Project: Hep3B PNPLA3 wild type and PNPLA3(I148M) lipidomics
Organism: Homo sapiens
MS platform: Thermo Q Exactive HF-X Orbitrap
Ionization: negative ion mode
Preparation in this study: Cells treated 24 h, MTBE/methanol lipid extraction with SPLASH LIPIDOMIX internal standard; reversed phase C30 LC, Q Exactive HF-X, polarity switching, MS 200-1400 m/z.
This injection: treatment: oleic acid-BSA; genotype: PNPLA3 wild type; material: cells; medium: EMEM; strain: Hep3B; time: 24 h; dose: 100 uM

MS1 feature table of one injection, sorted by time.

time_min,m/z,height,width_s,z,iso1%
11.44,747.5999,3.0e5,7,-,-
11.45,1481.0440,2.1e5,6,-,-
11.45,1554.0662,1.7e5,5,-,-
11.45,339.1998,1.4e5,11,-,-
11.47,226.9783,2.2e5,5,-,-
11.47,1670.1286,2.1e5,5,-,-
11.47,1586.1348,2.0e5,8,-,-
11.48,299.9190,2.9e5,5,-,-
11.48,1506.0704,2.0e5,8,-,-
11.48,744.5445,1.9e5,6,-,-
11.48,1556.0719,1.7e5,7,1,97
11.48,701.5838,1.5e5,5,-,-
11.48,220.8771,9.9e4,16,-,-
11.49,1544.0867,1.9e5,12,1,69
11.49,1540.0646,1.8e5,4,-,-
11.51,769.5646,2.1e5,18,1,43
11.51,872.5550,1.4e5,6,-,-
11.51,1571.1054,1.3e5,6,-,-
11.51,411.3846,1.2e5,15,-,-
11.52,748.5666,1.7e5,16,-,-
11.52,1587.1398,1.5e5,9,-,-
11.52,1612.1517,1.3e5,5,1,59
11.52,850.4841,1.2e5,8,-,-
11.52,844.4663,1.2e5,14,-,-
11.52,1531.0856,1.1e5,13,1,117
11.52,397.3687,9.9e4,14,-,-
11.54,854.5147,1.2e5,24,-,-
11.55,1472.0691,1.5e5,5,-,-
11.55,775.5985,1.2e5,13,-,-
11.55,860.5860,1.2e5,11,-,-
11.55,835.5728,1.0e5,17,-,-
11.55,594.5108,7.3e4,5,-,-
11.57,1499.0868,1.7e5,10,1,54
11.57,814.5404,1.6e5,10,-,-
11.57,836.5888,9.3e4,5,-,-
11.57,1577.0586,8.4e4,4,-,-
11.58,715.6124,1.2e5,12,-,-
11.58,216.8793,1.0e5,11,-,-
11.58,774.5806,1.0e5,9,-,-
11.60,841.5218,3.5e5,9,1,59
11.60,735.5820,2.2e5,18,-,-
11.60,1568.0863,1.9e5,11,1,84
11.60,719.5862,1.1e5,15,-,-
11.60,1542.0702,8.5e4,12,-,-
11.60,727.6029,6.7e4,7,-,-
11.61,299.9190,3.6e5,6,-,-
11.61,473.2827,1.6e5,19,1,39
11.61,763.5965,1.5e5,17,-,-
11.61,1585.0673,1.5e5,7,-,-
11.61,1516.0648,1.0e5,5,-,-
11.61,817.2970,1.0e5,10,-,-
11.61,1576.0552,9.0e4,8,-,-
11.61,495.4785,8.7e4,14,-,-
11.61,1557.1064,7.4e4,6,-,-
11.61,1490.0495,6.7e4,4,-,-
11.61,271.2281,4.6e4,9,-,-
11.63,747.6158,2.6e5,21,-,-
11.63,1594.1039,1.5e5,11,1,93
11.63,734.6863,1.2e5,11,-,-
11.63,740.9073,1.2e5,8,-,-
11.63,810.9654,1.2e5,8,-,-
11.63,407.1687,9.5e4,11,-,-
11.63,803.8461,9.1e4,7,-,-
11.63,901.5019,8.7e4,11,-,-
11.63,1599.0649,8.4e4,9,-,-
11.63,297.1622,7.7e4,41,-,-
11.63,861.5937,7.7e4,8,-,-
11.63,877.5034,6.8e4,8,-,-
11.64,878.5161,2.9e5,11,1,56
11.64,870.4820,2.2e5,9,1,48
11.64,1622.0600,1.4e5,5,-,-
11.64,723.4974,1.3e5,8,1,48
11.64,746.4331,1.1e5,9,-,-
11.64,1624.0659,9.4e4,5,-,-
11.64,202.6324,9.3e4,9,-,-
11.64,219.8783,9.0e4,12,-,-
11.64,1503.0438,8.8e4,8,-,-
11.64,824.4850,7.6e4,7,-,-
11.64,202.8834,5.5e4,5,-,-
11.64,468.4498,4.9e4,6,-,-
11.66,864.5761,2.2e5,14,-,-
11.66,1482.0518,1.7e5,7,1,107
11.66,740.8918,1.4e5,8,-,-
11.66,742.6317,1.2e5,10,-,-
11.66,1574.0423,1.2e5,5,-,-
11.66,810.9521,9.6e4,11,-,-
11.66,1578.0725,8.0e4,7,1,95
11.66,843.5915,7.8e4,10,-,-
11.66,1592.0837,7.4e4,9,-,-
11.66,855.5148,7.4e4,9,-,-
11.67,481.3325,1.8e5,21,-,-
11.67,876.4987,1.5e5,12,-,-
11.67,895.4867,1.2e5,11,-,-
11.67,736.5844,1.1e5,17,-,-
11.67,859.5854,8.9e4,9,-,-
11.67,224.8798,7.3e4,11,-,-
11.69,840.5778,3.5e5,13,-,-
11.69,1494.1324,8.5e4,4,-,-
11.69,344.9789,8.1e4,53,-,-
11.69,814.5009,6.3e4,4,-,-
11.69,329.0324,6.0e4,11,-,-
11.69,920.4998,5.7e4,9,-,-
11.69,555.4982,4.9e4,8,-,-
11.70,439.4155,1.9e5,68,-,-
11.70,214.1345,1.4e5,63,-,-
11.71,726.5084,2.5e5,8,1,54
11.71,777.6334,2.4e5,60,-,-
11.71,425.4000,1.8e5,59,-,-
11.71,938.4693,6.6e4,6,-,-
11.71,312.1720,4.7e4,7,-,-
11.73,841.5797,1.8e5,11,-,-
11.73,1563.1312,1.2e5,12,1,86
11.73,845.5347,1.1e5,25,-,-
11.73,280.9830,7.4e4,35,-,-
11.73,705.5269,6.4e4,11,-,-
11.73,218.8776,5.2e4,9,-,-
11.73,359.0712,4.4e4,4,-,-
11.74,904.5339,7.5e4,11,-,-
11.76,1586.1310,7.2e4,18,-,-
11.77,791.0793,1.1e5,15,-,-
11.77,787.5734,1.1e5,11,-,-
11.77,804.2103,1.1e5,16,-,-
11.77,1589.1484,8.4e4,8,1,78
11.77,734.5348,8.3e4,11,-,-
11.77,212.9643,4.3e4,10,-,-
11.79,1517.1428,9.4e4,9,-,-
11.79,1555.1644,8.9e4,11,1,97
11.79,426.4033,5.3e4,7,-,-
11.80,795.5895,1.1e5,24,-,-
11.80,758.5792,7.6e4,6,-,-
11.80,1587.1326,6.9e4,6,-,-
11.80,904.6052,6.2e4,11,-,-
11.80,820.5105,5.7e4,6,-,-
11.82,1550.2113,3.1e5,8,1,79
11.82,933.5794,2.5e5,13,1,40
11.82,911.5826,8.8e4,11,1,54
11.82,995.5500,8.1e4,11,-,-
11.83,823.5497,2.6e5,6,-,-
11.83,927.5632,1.9e5,13,1,49
11.83,1543.1650,1.6e5,11,1,87
11.83,1581.1800,1.4e5,11,1,96
11.83,1612.1478,9.4e4,9,-,-
11.83,676.4924,9.2e4,7,-,-
11.83,1529.1497,8.7e4,11,-,-
11.83,898.5713,6.7e4,9,-,-
11.83,849.6179,5.5e4,7,-,-
11.85,793.5720,3.1e5,13,-,-
11.85,650.4975,2.2e5,7,1,44
11.85,214.4477,1.4e5,7,-,-
11.85,832.5842,6.3e4,15,-,-
11.85,681.6157,4.0e4,7,-,-
11.86,582.5104,3.2e5,8,1,48
11.88,797.5179,1.4e5,23,-,-
11.88,899.5659,1.4e5,10,1,53
11.88,1574.1267,7.7e4,17,-,-
11.88,796.6403,5.4e4,11,-,-
11.88,226.9656,3.8e4,6,-,-
11.89,731.5429,1.7e5,11,-,-
11.89,920.5641,1.0e5,21,-,-
11.89,1548.1095,8.1e4,19,-,-
11.89,920.5173,6.7e4,11,-,-
11.90,1099.2716,1.2e5,8,1,77
11.90,926.5337,7.9e4,17,-,-
11.90,770.5707,7.6e4,7,-,-
11.92,708.5459,2.6e5,7,-,-
11.92,862.5970,1.0e5,16,-,-
11.92,876.4985,9.7e4,14,-,-
11.92,1494.1331,7.0e4,5,-,-
11.92,1600.1456,4.5e4,11,-,-
11.93,787.5977,7.7e4,13,-,-
11.93,964.5517,7.7e4,12,-,-
11.93,223.0279,6.9e4,7,-,-
11.93,801.5208,6.5e4,5,-,-
11.93,851.6284,6.3e4,10,-,-
11.93,921.5677,6.0e4,9,-,-
11.93,1487.0861,6.0e4,5,-,-
11.93,1562.1255,5.3e4,5,-,-
11.95,849.5498,3.4e5,8,-,-
11.95,875.5659,2.3e5,7,1,82
11.95,843.5366,7.1e4,10,-,-
11.95,440.4189,5.8e4,46,-,-
11.95,239.0922,4.8e4,14,-,-
11.95,243.1598,4.2e4,10,-,-
11.96,756.5551,1.6e5,14,1,31
11.96,869.5532,8.7e4,11,-,-
11.96,863.6003,6.8e4,9,-,-
11.96,523.5095,4.5e4,10,-,-
11.98,913.5798,3.2e5,11,1,41
11.98,467.4466,1.4e5,65,-,-
11.98,894.4816,1.3e5,10,-,-
11.98,770.4960,9.5e4,6,-,-
11.98,1575.1321,7.6e4,16,-,-
11.98,764.9073,7.2e4,10,1,49
11.98,1510.0832,7.1e4,9,1,126
11.98,1549.1098,7.0e4,9,-,-
11.99,819.5863,1.7e5,20,-,-
11.99,811.5764,1.4e5,37,-,-
11.99,794.5711,1.3e5,17,-,-
11.99,1517.1294,8.4e4,10,1,103
11.99,219.8783,5.9e4,18,-,-
